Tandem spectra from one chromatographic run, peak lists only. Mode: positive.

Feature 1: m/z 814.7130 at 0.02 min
76.0429  52 | 76.8840  73 | 76.9233  49 | 81.8737  53 | 111.8802  55 | 147.8269  58 | 158.1994  53 | 211.7777  676 | 211.7907  999 | 293.2874  54 | 384.1740  59 | 430.8615  109 | 482.3186  57 | 609.7295  60

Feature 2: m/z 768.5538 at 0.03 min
53.9021  45 | 120.8351  47 | 190.1752  43 | 212.0254  347 | 212.0382  999 | 216.9951  51 | 250.9641  49 | 329.8770  50 | 350.1162  44 | 376.8483  440 | 394.8583  82 | 474.8257  360 | 541.8309  46 | 582.5516  46 | 650.7951  46 | 670.2862  45 | 682.0087  46

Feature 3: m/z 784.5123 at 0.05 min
54.9697  39 | 77.0527  45 | 101.8953  44 | 261.3172  47 | 283.7531  52 | 305.8211  42 | 388.1184  52 | 392.8208  999 | 490.7949  184 | 515.6153  45 | 672.8746  49 | 712.7806  100

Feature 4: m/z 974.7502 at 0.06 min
142.0540  44 | 212.0304  999 | 273.0749  37 | 329.3801  35 | 379.0837  37 | 484.7813  181 | 560.1085  38 | 614.8967  39 | 700.7933  32 | 857.8568  42

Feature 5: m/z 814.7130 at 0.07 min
65.0520  63 | 163.9923  82 | 202.1274  58 | 211.7776  834 | 211.7906  999 | 241.1787  57 | 322.0184  70 | 372.3429  57 | 467.3614  61 | 532.8867  72 | 627.4509  76

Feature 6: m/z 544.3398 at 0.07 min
65.0613  49 | 76.8813  51 | 92.0507  61 | 162.1638  50 | 211.8457  676 | 211.8586  999 | 259.0445  64 | 334.0880  57 | 358.0105  61 | 382.2176  56 | 408.7888  64

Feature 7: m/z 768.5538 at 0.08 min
59.9501  49 | 64.9274  54 | 133.8775  50 | 134.0126  45 | 302.1820  67 | 357.2215  52 | 376.8484  999 | 385.8920  55 | 394.8594  126 | 474.8256  719 | 712.9752  67 | 713.0386  112

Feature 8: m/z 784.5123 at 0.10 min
87.0891  38 | 97.1311  37 | 126.0805  35 | 137.9238  33 | 138.8228  35 | 153.8300  32 | 219.0510  32 | 392.8209  999 | 490.7949  61 | 713.0645  158

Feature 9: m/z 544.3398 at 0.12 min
173.9326  64 | 211.8464  999 | 211.8592  901 | 245.8479  66 | 295.1745  69 | 356.9935  62 | 387.3472  66 | 444.1328  75

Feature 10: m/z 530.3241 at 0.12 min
62.0890  40 | 62.9241  41 | 62.9490  53 | 62.9560  48 | 62.9737  35 | 62.9913  40 | 62.9935  60 | 91.9146  44 | 96.9051  40 | 138.9944  41 | 141.9054  43 | 179.9449  43 | 212.0296  999 | 212.0424  253 | 291.2323  69 | 352.9613  42 | 359.2059  163 | 485.3465  91 | 516.6953  53

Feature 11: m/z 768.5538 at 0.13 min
64.9950  50 | 77.1073  41 | 129.0925  45 | 174.8434  52 | 182.0159  45 | 376.8488  999 | 394.8594  232 | 474.8248  722 | 529.3616  48 | 541.3124  65 | 712.9133  78 | 712.9744  96

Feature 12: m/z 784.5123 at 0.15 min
93.0118  36 | 105.1167  36 | 107.8724  36 | 122.9535  32 | 160.8092  33 | 188.8027  39 | 318.6825  38 | 374.1476  36 | 392.7940  51 | 392.8210  999 | 400.1211  34 | 451.7041  46 | 490.7914  144 | 644.0468  33 | 711.9402  139

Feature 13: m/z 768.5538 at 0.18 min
126.8372  75 | 161.1949  53 | 207.1273  71 | 212.9874  57 | 376.8483  955 | 394.8587  305 | 474.8250  999 | 533.4519  59 | 713.0656  256

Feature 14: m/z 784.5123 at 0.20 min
54.8966  44 | 61.9752  49 | 80.0991  41 | 212.0215  720 | 212.0345  461 | 392.8206  999 | 490.7965  211 | 517.9570  44 | 621.0925  44

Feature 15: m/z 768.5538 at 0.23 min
64.9503  59 | 64.9642  58 | 71.9199  59 | 88.1151  64 | 100.0330  57 | 131.1345  52 | 179.1523  58 | 376.8483  999 | 394.8593  294 | 474.8246  838 | 489.0393  71 | 713.0695  130

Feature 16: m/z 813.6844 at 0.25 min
76.9360  63 | 77.9375  64 | 112.1542  63 | 183.9421  58 | 212.0170  813 | 212.0300  999 | 237.9364  63 | 459.0516  70

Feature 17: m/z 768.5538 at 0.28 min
53.9094  35 | 167.8302  44 | 215.0746  44 | 376.8486  999 | 382.2686  41 | 394.8596  240 | 414.8713  45 | 474.8259  654 | 497.8205  42 | 549.4176  40 | 712.8247  116

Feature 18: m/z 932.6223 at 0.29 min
71.0935  47 | 212.0149  616 | 212.0280  999 | 407.1769  51 | 540.7726  241 | 638.7487  88

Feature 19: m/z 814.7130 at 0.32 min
59.9636  39 | 154.8149  42 | 187.9355  34 | 190.0006  36 | 211.7707  999 | 211.7836  189 | 250.2739  46 | 296.1370  39 | 341.0507  37 | 347.2160  35 | 508.1245  39 | 524.4203  43 | 598.2686  42 | 609.8140  41 | 798.3300  43

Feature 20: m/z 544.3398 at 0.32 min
61.0228  38 | 64.9841  34 | 101.8851  37 | 101.9701  35 | 211.8345  236 | 211.8472  999 | 270.7746  38

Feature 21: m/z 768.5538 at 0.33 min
76.0556  47 | 145.9066  48 | 160.1416  41 | 255.8766  43 | 351.0070  46 | 376.8485  999 | 394.8584  183 | 406.0811  38 | 474.8257  697 | 563.9620  44 | 713.0375  97 | 713.0990  50

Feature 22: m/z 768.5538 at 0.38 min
65.0371  43 | 121.0162  48 | 123.0994  47 | 139.0171  40 | 139.9512  45 | 195.1732  55 | 236.0878  45 | 376.8484  999 | 394.8592  270 | 474.8253  726 | 635.6805  50 | 713.0403  200

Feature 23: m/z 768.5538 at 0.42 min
62.9526  41 | 62.9951  46 | 63.0478  39 | 82.0795  47 | 116.0206  41 | 209.0738  42 | 212.0141  999 | 212.0270  206 | 376.8483  970 | 394.8584  162 | 407.4322  48 | 474.8252  814 | 506.1951  40 | 515.0392  43 | 636.2249  50 | 742.1023  48

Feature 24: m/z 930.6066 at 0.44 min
66.0100  39 | 95.0182  39 | 173.2207  42 | 212.0060  254 | 212.0187  999 | 251.9870  42 | 405.4658  41 | 564.9922  45 | 600.6841  47 | 615.4074  41

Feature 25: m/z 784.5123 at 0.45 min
57.9183  35 | 65.0508  39 | 92.9566  40 | 274.1299  42 | 275.3445  43 | 384.1502  41 | 392.8206  999 | 393.3296  56 | 490.7939  164 | 507.4992  43 | 516.3851  49 | 712.9047  211 | 772.5148  42

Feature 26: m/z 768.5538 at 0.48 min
64.9686  44 | 65.0236  42 | 71.9251  50 | 77.0125  49 | 80.8830  47 | 101.1254  48 | 376.8482  999 | 394.8593  299 | 416.2485  49 | 474.8247  867 | 713.0297  123

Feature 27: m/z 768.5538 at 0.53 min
64.9065  58 | 64.9403  39 | 84.0564  48 | 96.9679  45 | 110.9544  38 | 112.0785  38 | 255.7291  42 | 304.7944  43 | 376.8484  999 | 394.8592  107 | 474.8253  719 | 712.9708  81

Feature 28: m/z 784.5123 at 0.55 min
77.0648  84 | 134.0907  61 | 299.0520  66 | 392.8205  999 | 490.7926  126 | 586.2121  75 | 591.1652  66 | 712.3579  201

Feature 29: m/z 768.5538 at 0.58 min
64.9883  43 | 82.9687  42 | 98.0690  38 | 121.8804  43 | 212.2201  40 | 375.2688  49 | 376.8481  999 | 383.9183  46 | 394.8586  180 | 474.8252  808 | 555.5298  43 | 612.4590  40 | 614.6124  40 | 638.9504  45 | 639.0065  48 | 682.9451  38 | 686.6985  38 | 713.0018  94 | 713.0609  41

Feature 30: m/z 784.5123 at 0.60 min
89.9600  38 | 98.0901  31 | 151.1378  35 | 212.0073  999 | 219.9341  38 | 304.7109  35 | 370.3735  34 | 392.8205  638 | 462.2554  37 | 490.7925  132

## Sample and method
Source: Saccharomyces cerevisiae
MS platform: Q Exactive
Sample: material: yeast lipid extract spiked with target lipid standards; method: LC-MS PRM, Q Exactive HF, C18 reverse phase
Data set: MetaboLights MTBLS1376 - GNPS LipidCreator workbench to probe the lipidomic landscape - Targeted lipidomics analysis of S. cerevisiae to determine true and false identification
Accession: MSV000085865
